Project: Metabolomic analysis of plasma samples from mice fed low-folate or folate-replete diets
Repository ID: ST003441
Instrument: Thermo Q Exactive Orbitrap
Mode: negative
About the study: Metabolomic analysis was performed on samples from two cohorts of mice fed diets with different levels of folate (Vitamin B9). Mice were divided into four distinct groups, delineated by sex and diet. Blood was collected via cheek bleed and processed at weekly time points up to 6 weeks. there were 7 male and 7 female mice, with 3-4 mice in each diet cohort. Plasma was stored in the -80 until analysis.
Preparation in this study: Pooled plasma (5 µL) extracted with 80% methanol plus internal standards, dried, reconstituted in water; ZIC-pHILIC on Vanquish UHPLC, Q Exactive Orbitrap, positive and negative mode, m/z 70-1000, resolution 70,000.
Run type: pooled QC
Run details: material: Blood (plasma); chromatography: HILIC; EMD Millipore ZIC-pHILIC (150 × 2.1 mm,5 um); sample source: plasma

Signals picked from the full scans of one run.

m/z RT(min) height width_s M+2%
228.932 12.02 1.2e5 50 -
290.030 12.02 2.7e4 51 -
152.972 12.02 2.5e4 55 -
78.959 12.04 1.4e5 20 -
305.070 12.04 6.6e4 12 -
166.976 12.04 3.2e4 10 -
236.024 12.04 2.8e4 11 -
172.951 12.04 2.5e4 48 -
617.156 12.06 2.2e5 12 -
234.922 12.06 8.6e4 52 -
168.982 12.06 6.6e4 12 -
633.131 12.06 5.3e4 13 -
313.005 12.06 3.7e4 23 -
420.856 12.06 2.8e4 35 -
222.916 12.08 8.1e4 49 -
174.963 12.08 5.4e4 58 -
655.112 12.08 4.1e4 12 -
614.152 12.08 3.8e4 11 -
162.961 12.10 1.6e5 56 -
188.940 12.10 8.6e4 51 -
308.073 12.10 6.6e4 13 -
639.138 12.10 5.8e4 11 -
262.908 12.10 4.2e4 42 -
275.936 12.10 2.7e4 51 -
661.119 12.10 2.6e4 11 -
199.955 12.10 2.3e4 74 -
356.899 12.10 2.3e4 18 -
155.947 12.12 1.7e5 62 -
134.974 12.12 8.6e4 60 -
358.881 12.12 7.3e4 52 -
180.959 12.12 6.7e4 55 -
189.041 12.12 4.6e4 19 -
235.122 12.12 2.6e4 19 -
279.164 12.12 2.5e4 13 -
619.153 12.12 2.3e4 10 -
310.903 12.14 2.6e5 58 -
174.955 12.14 2.1e5 58 -
156.944 12.14 1.5e5 60 -
233.925 12.14 1.4e5 55 -
298.914 12.14 9.3e4 66 -
270.940 12.14 5.5e4 13 -
244.906 12.14 3.9e4 38 -
418.909 12.14 3.8e4 11 -
677.094 12.14 2.4e4 11 -
366.928 12.16 1.4e5 11 -
287.954 12.16 1.1e5 11 -
289.950 12.16 4.8e4 11 -
209.977 12.16 3.7e4 12 -
189.077 12.16 3.1e4 77 -
138.988 12.16 2.8e4 25 -
210.973 12.18 1.3e5 12 -
156.955 12.18 6.1e4 43 -
365.932 12.18 3.6e4 12 -
348.917 12.18 3.1e4 12 -
290.947 12.18 2.3e4 10 -
184.969 12.18 2.3e4 56 -
373.040 12.20 4.6e4 7 -
444.906 12.20 3.1e4 11 -
336.899 12.22 2.7e5 74 14
406.904 12.22 1.5e5 47 -
340.932 12.22 9.8e4 11 -
484.881 12.22 6.6e4 6 -
262.954 12.22 4.6e4 10 -
554.126 12.22 2.8e4 11 -
562.859 12.22 2.6e4 7 -
254.884 12.22 2.3e4 7 -
200.987 12.24 7.1e4 11 -
238.902 12.24 4.8e4 7 -
247.058 12.24 4.7e4 5 -
258.894 12.24 3.8e4 7 -
229.003 12.24 3.7e4 5 -
137.941 12.24 2.9e4 17 -
158.010 12.24 2.8e4 9 -
186.115 12.24 2.8e4 104 -
426.881 12.26 1.5e5 5 -
236.912 12.26 9.2e4 6 -
272.922 12.26 6.2e4 5 -
271.925 12.26 5.3e4 4 -
192.911 12.26 5.1e4 9 -
286.004 12.26 5.0e4 6 -
274.897 12.26 4.8e4 7 -
276.848 12.26 4.7e4 5 -
378.871 12.26 4.0e4 7 -
334.864 12.26 3.7e4 6 -
242.905 12.26 2.8e4 16 -
254.912 12.28 2.4e5 8 -
260.874 12.28 1.8e5 7 -
125.900 12.28 1.2e5 5 -
216.919 12.28 9.6e4 19 -
408.871 12.28 8.1e4 6 -
452.877 12.28 7.4e4 5 -
254.866 12.28 6.2e4 16 -
434.867 12.28 4.2e4 12 -
312.882 12.28 4.1e4 12 -
214.918 12.28 3.2e4 20 -
360.861 12.28 2.9e4 16 -
374.856 12.28 2.7e4 27 -
358.852 12.28 2.7e4 5 -
218.945 12.29 2.5e5 14 -
176.934 12.29 2.1e5 12 -
175.937 12.29 1.6e5 11 -
356.889 12.29 1.0e5 14 -
156.927 12.29 6.9e4 12 -
136.940 12.29 6.7e4 6 -
355.893 12.29 3.7e4 11 -
380.823 12.29 3.5e4 13 -
374.816 12.29 3.1e4 12 -
338.845 12.29 2.4e4 9 -
449.980 12.29 2.4e4 13 -
150.056 12.29 2.3e4 45 -
458.804 12.31 6.0e4 9 -
196.886 12.31 5.1e4 11 -
254.905 12.31 4.6e4 14 -
120.938 12.31 4.2e4 16 -
96.955 12.31 4.1e4 8 -
117.056 12.31 3.6e4 30 -
667.898 12.31 3.4e4 8 -
232.884 12.33 2.0e5 12 -
97.960 12.33 1.8e5 12 -
352.834 12.33 1.4e5 9 -
125.900 12.33 1.3e5 14 -
358.842 12.33 1.1e5 14 -
576.760 12.33 1.0e5 9 -
232.875 12.33 9.4e4 12 -
296.922 12.33 6.7e4 14 -
592.734 12.33 6.7e4 7 -
570.742 12.33 6.0e4 9 -
554.765 12.33 5.7e4 7 -
434.827 12.33 5.6e4 8 -
320.884 12.33 5.4e4 12 -
276.877 12.33 5.4e4 9 -
696.711 12.33 5.0e4 8 -
154.088 12.33 3.5e4 6 -
196.920 12.33 3.5e4 13 -
166.052 12.33 3.5e4 18 -
332.838 12.33 3.3e4 6 -
358.869 12.33 3.3e4 12 -
178.913 12.33 2.8e4 7 -
303.234 12.33 2.7e4 22 -
164.072 12.33 2.4e4 22 -
195.927 12.35 2.5e5 8 -
330.843 12.35 2.3e5 9 -
176.917 12.35 2.2e5 9 -
308.049 12.35 2.1e5 15 -
254.895 12.35 1.8e5 7 -
434.814 12.35 1.7e5 9 -
450.791 12.35 1.4e5 8 -
314.878 12.35 1.2e5 11 -
338.855 12.35 1.1e5 9 -
294.887 12.35 9.0e4 12 -
238.880 12.35 8.7e4 12 -
134.916 12.35 8.4e4 16 -
406.016 12.35 8.3e4 11 -
79.957 12.35 7.0e4 11 -
218.914 12.35 5.2e4 12 -
259.840 12.35 4.9e4 8 -
396.826 12.35 4.8e4 7 -
352.824 12.35 4.6e4 12 -
534.785 12.35 4.1e4 9 -
414.837 12.35 3.9e4 8 -
525.966 12.35 3.4e4 6 -
690.693 12.35 3.3e4 7 -
380.851 12.35 2.6e4 8 -
138.971 12.37 2.5e5 12 -
472.784 12.37 1.0e5 9 -
547.947 12.37 6.2e4 11 -
412.843 12.37 4.8e4 8 -
208.098 12.37 3.8e4 18 -
280.891 12.37 3.0e4 7 -
358.830 12.37 2.8e4 12 -
175.014 12.37 2.7e4 11 -
198.928 12.37 2.5e4 8 -
337.859 12.37 2.3e4 9 -
216.898 12.39 9.4e4 11 -
254.857 12.39 5.7e4 13 -
217.909 12.39 5.6e4 13 -
198.920 12.39 4.9e4 5 -
452.787 12.39 4.4e4 7 -
374.806 12.39 3.7e4 9 -
338.864 12.39 3.4e4 7 -
241.218 12.39 2.8e4 44 -
456.795 12.39 2.6e4 8 -
251.166 12.39 2.6e4 36 -
282.253 12.39 2.5e4 14 -
136.953 12.39 2.3e4 11 -
238.892 12.41 2.4e5 15 -
288.988 12.41 2.0e5 7 -
278.912 12.41 8.9e4 14 -
374.900 12.41 8.6e4 14 -
312.933 12.41 8.0e4 7 -
427.998 12.41 7.8e4 13 -
353.900 12.41 3.8e4 5 -
408.925 12.41 3.2e4 11 -
78.967 12.41 3.1e4 19 -
118.041 12.41 2.9e4 76 -
172.143 12.41 2.4e4 52 -
221.083 12.41 2.3e4 49 -
152.918 12.43 9.6e4 16 -
217.948 12.43 6.5e4 14 -
174.909 12.43 3.8e4 8 -
